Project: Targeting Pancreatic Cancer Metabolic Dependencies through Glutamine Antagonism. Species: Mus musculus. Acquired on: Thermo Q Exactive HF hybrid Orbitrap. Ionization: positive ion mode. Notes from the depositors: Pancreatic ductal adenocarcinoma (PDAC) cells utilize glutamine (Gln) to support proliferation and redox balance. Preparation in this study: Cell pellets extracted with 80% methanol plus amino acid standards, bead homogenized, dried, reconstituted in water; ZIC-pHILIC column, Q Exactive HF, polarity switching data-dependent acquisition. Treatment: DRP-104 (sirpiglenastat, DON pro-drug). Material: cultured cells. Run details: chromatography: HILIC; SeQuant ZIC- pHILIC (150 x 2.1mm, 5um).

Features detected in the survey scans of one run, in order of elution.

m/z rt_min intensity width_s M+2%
198.1235 7.73 3.9e4 31 -
121.9075 7.73 3.3e4 20 -
110.0351 7.75 2.3e5 18 -
144.0654 7.75 2.1e5 17 -
815.6965 7.75 9.3e4 68 -
86.1112 7.75 7.0e4 19 -
77.9789 7.75 6.7e4 24 -
139.1484 7.75 6.4e4 22 -
760.6188 7.75 5.4e4 17 -
178.0721 7.75 5.2e4 14 -
136.6664 7.75 5.1e4 22 -
129.0659 7.75 5.0e4 92 -
137.4265 7.75 4.7e4 16 -
92.1266 7.75 3.9e4 19 -
293.0741 7.75 3.2e4 22 -
121.8538 7.77 1.8e5 15 -
77.9892 7.77 1.7e5 6 -
136.0637 7.77 1.5e5 9 -
119.0354 7.77 1.3e5 20 -
212.1527 7.77 1.0e5 16 -
137.1035 7.77 9.3e4 22 -
78.0235 7.77 8.4e4 5 -
400.1811 7.77 7.3e4 17 -
121.8328 7.77 6.5e4 26 -
141.1232 7.77 4.7e4 13 -
373.0608 7.77 4.1e4 20 -
256.2992 7.77 3.4e4 61 -
121.8764 7.79 1.8e5 12 -
74.0873 7.79 1.2e5 17 -
121.8982 7.79 1.1e5 6 -
80.0501 7.79 9.9e4 19 -
121.8830 7.79 6.7e4 13 -
139.0890 7.79 5.8e4 18 -
137.0272 7.79 5.1e4 6 -
121.8478 7.79 4.7e4 11 -
137.0649 7.79 4.2e4 5 -
121.8694 7.79 4.0e4 14 -
212.0558 7.79 3.8e4 42 -
140.1250 7.79 3.8e4 8 -
121.9035 7.79 3.7e4 42 -
121.8597 7.79 3.6e4 22 -
407.1984 7.79 3.4e4 18 -
121.8100 7.79 3.3e4 33 -
78.0123 7.82 1.6e5 6 -
87.0940 7.82 6.9e4 12 -
82.0523 7.82 5.0e4 15 -
121.8927 7.82 4.2e4 20 -
121.8766 7.84 1.8e5 21 -
133.0988 7.84 8.0e4 16 -
79.0423 7.84 6.1e4 22 -
187.1268 7.84 4.4e4 21 -
115.0756 7.84 3.8e4 17 -
212.0395 7.86 2.4e5 24 -
137.0173 7.86 1.6e5 13 -
132.0745 7.86 1.1e5 19 -
366.1860 7.86 9.5e4 14 -
86.0824 7.86 8.6e4 18 -
373.2032 7.86 6.4e4 10 -
212.2081 7.86 5.6e4 29 -
77.9936 7.86 4.2e4 17 -
514.3105 7.86 4.2e4 21 -
279.1582 7.86 4.0e4 19 -
785.5860 7.86 3.6e4 10 -
786.6553 7.86 3.4e4 12 -
121.8624 7.86 3.3e4 13 -
121.8556 7.88 1.1e5 15 -
77.9903 7.88 1.1e5 5 -
121.9010 7.88 1.1e5 6 -
88.0761 7.88 9.9e4 26 -
235.0922 7.88 7.6e4 14 -
250.1017 7.88 6.0e4 18 -
78.0052 7.88 5.8e4 12 -
319.0532 7.88 5.5e4 10 -
121.8856 7.88 5.2e4 13 -
121.9214 7.88 5.2e4 20 -
273.0472 7.88 4.4e4 16 -
121.8858 7.88 4.3e4 27 -
763.6008 7.88 3.6e4 8 -
280.2629 7.88 3.3e4 8 -
121.9089 7.88 3.2e4 45 -
487.6948 7.88 3.2e4 65 -
257.1644 7.88 3.2e4 16 -
257.0737 7.90 1.3e5 20 -
78.0125 7.90 1.3e5 16 -
127.0728 7.90 7.5e4 16 -
487.5169 7.90 7.1e4 16 -
78.0243 7.90 5.7e4 9 -
107.9670 7.90 3.9e4 18 -
366.2093 7.90 3.7e4 9 -
212.1496 7.92 2.0e5 30 -
77.9894 7.92 1.2e5 13 -
103.0505 7.92 1.2e5 18 -
190.1074 7.92 6.0e4 37 -
133.0990 7.92 5.0e4 7 -
120.0657 7.92 3.7e4 66 -
210.0795 7.92 3.4e4 9 -
121.8981 7.94 1.1e5 5 -
163.1330 7.94 4.7e4 13 -
77.9774 7.94 4.5e4 13 -
215.1019 7.94 4.2e4 52 -
132.0750 7.94 3.8e4 11 -
78.0127 7.97 1.1e5 7 -
78.0016 7.97 8.9e4 11 -
121.8993 7.99 1.4e5 22 -
151.0563 7.99 4.1e4 15 -
417.2441 8.01 6.3e4 16 -
194.1174 8.01 4.5e4 26 -
211.4233 8.01 4.4e4 67 -
280.1386 8.01 4.4e4 19 -
156.1069 8.04 7.9e4 15 -
211.9837 8.04 6.7e4 19 -
189.0868 8.04 5.8e4 18 -
154.0722 8.04 5.0e4 21 -
129.1047 8.04 3.2e4 21 -
243.2064 8.04 3.2e4 35 -
211.3673 8.06 4.4e4 29 -
278.6121 8.06 4.3e4 26 -
164.0914 8.06 4.1e4 12 -
262.1281 8.06 3.9e4 16 -
212.8263 8.06 3.6e4 30 -
78.0116 8.08 1.2e5 8 -
121.8531 8.08 1.2e5 15 -
121.8743 8.08 1.0e5 7 -
155.0749 8.08 9.3e4 13 -
111.0592 8.08 8.1e4 15 -
201.0867 8.08 5.6e4 19 -
89.0424 8.08 5.2e4 16 -
193.1336 8.08 4.7e4 18 -
234.0495 8.08 3.8e4 15 -
214.1260 8.08 3.3e4 75 -
102.0553 8.10 2.2e5 16 -
121.8994 8.10 9.7e4 9 -
78.0006 8.10 9.5e4 15 -
748.6174 8.10 8.7e4 17 -
151.0577 8.10 7.3e4 13 -
108.0602 8.10 5.6e4 16 -
157.0646 8.10 4.6e4 13 -
243.0526 8.10 3.6e4 13 -
91.0402 8.13 2.4e5 16 -
87.0268 8.13 1.4e5 16 -
121.8768 8.13 1.4e5 8 -
121.8541 8.13 1.3e5 11 -
187.0713 8.13 1.2e5 17 -
200.0359 8.13 8.8e4 16 -
144.0808 8.13 8.7e4 14 -
83.0610 8.13 8.4e4 74 -
132.0808 8.13 6.8e4 14 -
166.0862 8.13 6.7e4 20 -
164.0918 8.13 3.8e4 14 -
194.0219 8.13 3.8e4 17 -
416.1833 8.13 3.6e4 13 -
411.1229 8.13 3.3e4 16 -
227.0787 8.15 1.0e5 17 -
166.1073 8.15 3.2e4 35 -
212.0383 8.17 2.2e5 16 -
157.0714 8.17 1.3e5 17 -
121.8776 8.17 1.2e5 5 -
150.0912 8.17 5.6e4 21 -
77.9787 8.17 4.7e4 15 -
170.0600 8.17 4.4e4 13 -
760.6190 8.17 3.9e4 45 -
249.0607 8.17 3.6e4 16 -
138.0191 8.17 3.5e4 15 -
212.0577 8.17 3.3e4 30 -
423.1813 8.19 2.6e5 64 9
146.0599 8.19 1.7e5 19 -
118.0652 8.19 1.0e5 21 -
148.0604 8.19 9.9e4 20 -
156.0363 8.19 8.8e4 13 -
159.0915 8.19 8.3e4 19 -
261.1438 8.19 7.5e4 26 -
151.0578 8.19 4.7e4 9 -
258.1082 8.19 4.0e4 21 -
157.0784 8.19 3.5e4 6 -
193.0948 8.19 3.2e4 54 -
106.0501 8.21 7.4e4 17 -
227.0639 8.21 4.9e4 16 -
217.1065 8.21 4.1e4 18 -
766.5702 8.21 3.5e4 36 -
280.2628 8.21 3.2e4 59 -
129.1023 8.24 9.5e4 18 -
78.0130 8.24 7.8e4 10 -
367.1966 8.24 3.2e4 23 -
121.8786 8.26 1.1e5 6 -
77.9908 8.26 9.2e4 9 -
121.9003 8.26 9.0e4 13 -
252.0483 8.26 5.8e4 28 -
84.0814 8.26 4.4e4 24 -
74.0607 8.26 3.6e4 30 -
193.1336 8.30 4.9e4 21 -
289.6400 8.32 3.2e4 47 -
212.0391 8.34 2.0e5 14 -
138.0548 8.34 9.1e4 15 -
222.0972 8.34 3.5e4 20 -
204.0867 8.36 9.8e4 20 -
244.0787 8.36 7.4e4 17 -
78.0016 8.36 4.8e4 19 -
211.9847 8.36 4.1e4 16 -
327.1654 8.36 3.4e4 26 -
78.0136 8.39 7.7e4 12 -
